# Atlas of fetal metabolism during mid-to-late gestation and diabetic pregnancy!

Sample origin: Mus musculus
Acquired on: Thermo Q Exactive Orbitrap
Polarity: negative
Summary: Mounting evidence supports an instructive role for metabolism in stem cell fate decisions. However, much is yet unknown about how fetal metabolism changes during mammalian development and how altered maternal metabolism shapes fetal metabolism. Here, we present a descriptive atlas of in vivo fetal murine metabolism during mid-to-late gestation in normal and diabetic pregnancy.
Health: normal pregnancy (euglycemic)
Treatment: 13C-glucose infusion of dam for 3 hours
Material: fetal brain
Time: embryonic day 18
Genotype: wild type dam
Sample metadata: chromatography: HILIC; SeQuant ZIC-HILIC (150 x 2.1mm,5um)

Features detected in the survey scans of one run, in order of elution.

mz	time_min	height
201.1336	10.33	4.9e4
136.9600	10.33	4.0e4
226.9396	10.33	1.9e4
274.0549	10.33	1.8e4
248.0213	10.33	1.4e4
198.9154	10.33	1.1e4
216.9791	10.33	1.1e4
215.0541	10.33	1.1e4
189.0383	10.33	9.5e3
138.9854	10.33	8.9e3
247.0551	10.39	1.6e5
246.0598	10.39	1.5e5
401.0471	10.39	9.7e4
244.9503	10.39	5.9e4
395.0845	10.39	4.3e4
404.0398	10.39	3.8e4
169.9830	10.39	3.5e4
229.0445	10.39	3.4e4
228.0491	10.39	3.1e4
390.9780	10.39	2.5e4
359.0372	10.39	2.4e4
314.8935	10.39	1.7e4
312.0056	10.39	1.6e4
252.9126	10.45	1.6e5
264.9404	10.45	1.1e5
196.9210	10.45	9.8e4
288.9849	10.45	9.0e4
348.8997	10.45	9.0e4
216.9166	10.45	8.9e4
344.0264	10.45	8.6e4
308.0454	10.45	7.5e4
158.9323	10.45	7.4e4
271.9227	10.45	4.9e4
136.9379	10.45	4.2e4
272.9198	10.45	4.0e4
272.9121	10.45	3.7e4
282.9509	10.45	3.5e4
238.8988	10.45	3.5e4
254.9017	10.45	3.3e4
97.9575	10.45	2.9e4
176.9303	10.45	2.8e4
232.8813	10.45	2.7e4
152.9154	10.45	2.6e4
224.9040	10.45	2.5e4
238.8896	10.45	2.3e4
134.9138	10.45	2.1e4
336.8653	10.45	2.0e4
79.9551	10.45	1.9e4
136.9504	10.45	1.7e4
192.9077	10.45	1.6e4
330.0270	10.45	1.6e4
180.9406	10.45	1.5e4
260.8806	10.45	1.3e4
180.9791	10.45	1.3e4
254.8728	10.45	1.0e4
275.0152	10.51	6.7e4
336.0132	10.51	3.4e4
254.9889	10.51	2.8e4
272.9994	10.51	1.6e4
113.0336	10.51	9.1e3
182.9371	10.57	6.8e4
182.9284	10.57	2.6e4
539.9801	10.57	2.4e4
402.9916	10.63	1.5e5
526.9059	10.63	8.5e4
463.9957	10.63	7.0e4
182.9534	10.63	7.0e4
493.9415	10.63	5.5e4
193.0546	10.63	4.1e4
192.0511	10.63	4.1e4
602.9004	10.63	3.8e4
463.9811	10.63	3.8e4
300.9483	10.63	3.1e4
265.4652	10.63	3.0e4
473.4695	10.63	2.8e4
624.8830	10.63	2.7e4
220.5025	10.63	2.7e4
362.0479	10.63	2.5e4
289.9881	10.63	1.9e4
240.9748	10.63	1.7e4
290.9652	10.63	1.7e4
486.9699	10.63	1.7e4
273.4625	10.63	1.6e4
487.9740	10.63	1.4e4
176.0171	10.68	1.5e5
113.0134	10.68	1.5e5
182.9342	10.68	8.6e4
372.9673	10.68	7.3e4
252.9578	10.68	5.2e4
177.0207	10.68	4.9e4
293.9950	10.68	4.9e4
111.0179	10.68	4.2e4
86.0308	10.68	3.9e4
520.9028	10.68	3.9e4
374.9741	10.68	3.8e4
191.0061	10.68	3.6e4
522.9365	10.68	2.7e4
323.0259	10.68	2.4e4
542.8842	10.68	1.9e4
180.5194	10.68	1.9e4
158.9228	10.68	1.6e4
507.9331	10.68	1.6e4
561.9705	10.68	1.5e4
580.9327	10.68	1.5e4
392.9001	10.68	1.3e4
155.0692	10.68	1.2e4
171.1200	10.68	1.0e4
120.0434	10.68	1.0e4
230.9975	10.74	1.2e5
212.9870	10.74	1.1e5
604.0648	10.74	1.0e5
87.0067	10.74	9.8e4
296.9977	10.74	8.7e4
131.0239	10.74	8.3e4
212.9995	10.74	8.3e4
295.9944	10.74	7.6e4
232.0010	10.74	5.0e4
114.0167	10.74	5.0e4
214.9938	10.74	4.9e4
213.9908	10.74	4.5e4
233.0045	10.74	4.4e4
373.9699	10.74	3.9e4
215.0065	10.74	3.2e4
606.0712	10.74	3.2e4
366.0234	10.74	3.1e4
610.0846	10.74	2.8e4
607.0746	10.74	2.6e4
234.0075	10.74	2.1e4
371.9714	10.74	2.1e4
217.0133	10.74	2.0e4
215.9972	10.74	2.0e4
246.9751	10.74	1.8e4
216.0095	10.74	1.7e4
235.9849	10.74	1.4e4
548.8898	10.74	1.4e4
115.0201	10.74	1.4e4
126.9866	10.74	1.4e4
296.0016	10.74	1.3e4
539.9883	10.74	1.2e4
311.9796	10.74	1.2e4
183.1004	10.74	1.1e4
332.9576	10.74	1.1e4
240.1414	10.74	1.0e4
191.0452	10.80	1.1e5
191.0105	10.80	8.3e4
193.0520	10.80	4.7e4
192.0486	10.80	4.6e4
191.0348	10.80	4.3e4
190.9987	10.80	4.2e4
192.0116	10.80	4.1e4
214.0027	10.80	3.6e4
252.9796	10.80	3.4e4
192.0128	10.80	3.1e4
234.9816	10.80	3.1e4
310.9759	10.80	2.8e4
184.9503	10.80	2.6e4
191.0032	10.80	2.4e4
527.9093	10.80	1.9e4
192.0018	10.80	1.8e4
194.0556	10.80	1.8e4
193.0054	10.80	1.7e4
310.9645	10.80	1.5e4
253.9827	10.80	1.3e4
236.9878	10.80	1.2e4
169.1210	10.80	9.4e3
210.0782	10.80	9.0e3
262.0547	10.85	7.7e4
193.0158	10.85	3.6e4
170.4936	10.85	1.2e4
264.0162	10.85	1.2e4
154.9634	10.85	9.4e3
134.9233	10.85	8.9e3
436.9621	10.85	8.7e3
339.9892	10.91	9.3e4
205.0330	10.91	7.9e4
345.0060	10.91	7.8e4
341.9959	10.91	7.6e4
404.1276	10.91	3.4e4
191.0321	10.91	2.1e4
503.9555	10.91	1.7e4
244.0443	10.91	1.5e4
526.9230	10.91	1.4e4
173.1163	10.91	1.0e4
171.9984	10.91	9.9e3
264.1584	10.91	9.2e3
169.9920	10.91	9.0e3
175.0226	10.96	1.1e5
503.9408	10.96	1.0e5
340.9925	10.96	6.8e4
184.9506	10.96	2.3e4
300.4556	10.96	1.9e4
361.9713	10.96	1.3e4
521.9525	10.96	1.2e4
220.8976	10.96	1.1e4
360.9559	10.96	9.3e3
182.9363	11.02	7.4e4
249.1429	11.02	6.3e4
191.0479	11.02	5.6e4
264.9732	11.02	4.5e4
525.0147	11.02	4.1e4
128.0696	11.02	3.5e4
260.4730	11.02	3.4e4
525.9216	11.02	2.3e4
180.9501	11.02	2.0e4
187.1430	11.02	2.0e4
260.8902	11.02	1.6e4
366.9879	11.02	1.1e4
363.9780	11.02	1.1e4
169.4903	11.02	9.0e3
304.0586	11.07	1.3e5
189.1226	11.07	2.9e4
182.9290	11.07	2.9e4
252.4664	11.07	2.1e4
338.0458	11.07	1.7e4
286.0655	11.07	1.4e4
161.9916	11.07	1.3e4
163.0592	11.07	9.8e3
201.9840	11.07	9.4e3
230.5276	11.13	1.2e5
464.0695	11.13	6.4e4
484.0450	11.13	4.5e4
370.0176	11.13	4.4e4
231.5311	11.13	3.7e4
465.0728	11.13	3.3e4
248.0213	11.13	2.4e4
232.0328	11.13	2.1e4
204.0311	11.13	1.2e4
94.9817	11.13	8.7e3
422.0842	11.19	7.5e4
182.9546	11.19	6.4e4
160.9471	11.19	1.4e4
368.9964	11.19	1.2e4
171.0725	11.19	1.1e4
131.0805	11.24	1.2e5
196.9265	11.24	2.3e4
432.9672	11.24	1.8e4
251.0391	11.24	1.8e4
305.0455	11.24	1.7e4
238.9083	11.24	1.5e4
189.0711	11.24	1.3e4
116.9808	11.24	1.3e4
161.0069	11.24	1.2e4
145.0121	11.24	1.0e4
118.9495	11.30	6.6e4
432.1224	11.30	2.8e4
139.0049	11.30	2.3e4
99.0067	11.30	1.1e4
170.9947	11.36	1.4e5
224.9135	11.36	4.7e4
320.9754	11.36	4.1e4
159.8917	11.36	3.6e4
156.8926	11.36	3.6e4
316.8447	11.36	3.5e4
411.0865	11.36	2.7e4
164.8932	11.36	2.4e4
328.0557	11.36	1.9e4
314.8451	11.36	1.8e4
241.8681	11.36	1.6e4
99.0431	11.36	1.1e4
234.8700	11.41	1.7e5
242.8707	11.41	1.2e5
239.8693	11.41	1.1e5
236.8682	11.41	1.1e5
182.9341	11.41	7.7e4
162.8912	11.41	5.9e4
318.8455	11.41	4.5e4
160.8904	11.41	3.7e4
315.8459	11.41	3.1e4
312.8468	11.41	2.8e4
184.9308	11.41	2.4e4
161.8918	11.41	2.3e4
158.8909	11.41	2.2e4
317.8458	11.41	1.9e4
320.8481	11.41	1.8e4
94.9686	11.41	1.5e4
208.9326	11.41	1.4e4
236.9193	11.41	1.4e4
148.0312	11.41	9.5e3
94.9754	11.41	8.7e3
302.0493	11.47	5.3e4
458.9443	11.47	1.7e4
214.9374	11.47	9.8e3
215.0905	11.47	9.3e3
168.9887	11.53	9.1e4
360.9678	11.53	8.9e4
404.1278	11.53	2.5e4
382.9495	11.53	2.5e4
436.9622	11.53	1.6e4
173.0069	11.59	1.7e5
601.0051	11.59	5.0e4
582.0322	11.59	4.7e4
237.0054	11.59	3.3e4
585.0423	11.59	3.1e4
622.9871	11.59	2.2e4
252.9222	11.59	2.1e4
289.0077	11.59	1.8e4
297.1506	11.59	1.2e4
187.1181	11.59	1.1e4
202.9408	11.59	9.3e3
94.9910	11.64	7.9e4
182.9895	11.64	7.4e4
559.9251	11.64	1.6e4
497.0611	11.64	1.2e4
117.0387	11.64	9.0e3
362.0478	11.64	9.0e3
271.4708	11.70	1.2e5
565.9280	11.70	5.0e4
182.9291	11.70	3.2e4
184.9522	11.70	2.0e4
272.4691	11.70	1.6e4
199.1041	11.70	1.3e4
663.9057	11.70	1.3e4
182.8957	11.70	1.2e4
641.9239	11.70	1.1e4
133.0162	11.70	9.0e3
159.1117	11.76	4.8e4
279.0707	11.76	1.4e4
587.9104	11.76	1.3e4
581.9062	11.76	1.1e4
154.9576	11.76	1.1e4
347.9848	11.76	9.5e3
196.8928	11.82	2.1e4
182.9406	11.82	1.9e4
273.8889	11.82	1.8e4
661.9170	11.82	9.2e3
182.9291	11.88	2.9e4
216.8516	11.88	1.7e4
282.9040	11.88	1.1e4
234.9303	11.88	9.7e3
332.8940	11.88	9.4e3
176.9400	11.94	4.3e4
350.8576	11.94	3.0e4
116.9123	11.94	2.4e4
194.9380	11.94	2.1e4
174.9156	11.94	1.5e4
195.9113	11.94	1.3e4
200.9397	11.94	1.1e4
197.9008	11.94	1.1e4
206.9353	11.94	1.0e4
305.9917	11.94	9.8e3
143.9134	12.00	1.5e5
114.9320	12.00	1.2e5
140.9634	12.00	9.1e4
323.1433	12.00	7.8e4
158.9418	12.00	7.3e4
196.9012	12.00	7.2e4
228.9297	12.00	5.8e4
273.8810	12.00	4.7e4
290.8916	12.00	4.1e4
99.9237	12.00	2.9e4
264.9062	12.00	1.8e4
144.9136	12.00	1.7e4
345.1251	12.00	1.7e4
237.0894	12.00	1.5e4
485.1946	12.00	1.5e4
240.8877	12.00	1.2e4
123.9444	12.00	1.2e4
165.9412	12.00	1.0e4
94.9817	12.00	9.0e3
310.8751	12.00	8.9e3
192.9092	12.05	9.9e4
118.9248	12.05	7.5e4
204.9110	12.05	4.4e4
246.9278	12.05	4.0e4
328.9223	12.05	4.0e4
136.9474	12.05	3.8e4
254.9171	12.05	3.1e4
286.0109	12.05	2.8e4
192.9173	12.05	2.6e4
138.9083	12.05	2.6e4
182.9811	12.05	2.5e4
274.8785	12.05	2.3e4
158.9738	12.05	1.7e4
132.9822	12.05	1.6e4
134.8925	12.05	1.6e4
176.8933	12.05	1.4e4
189.9563	12.05	1.4e4
336.8958	12.05	1.3e4
187.9031	12.05	1.3e4
312.8999	12.05	1.3e4
242.9117	12.05	1.2e4
291.8913	12.05	1.1e4
262.9055	12.05	1.1e4
238.9464	12.05	9.6e3
377.9798	12.05	9.0e3
166.0448	12.05	8.9e3
122.9655	12.11	1.6e5
188.9371	12.11	1.1e5
156.9409	12.11	9.5e4
184.9656	12.11	9.1e4
180.9559	12.11	6.7e4
140.9759	12.11	6.6e4
250.9456	12.11	5.1e4
222.9130	12.11	5.0e4
166.9552	12.11	4.3e4
206.9476	12.11	4.2e4
290.0269	12.11	2.7e4
134.9709	12.11	2.7e4
312.0088	12.11	2.6e4
268.0691	12.11	2.6e4
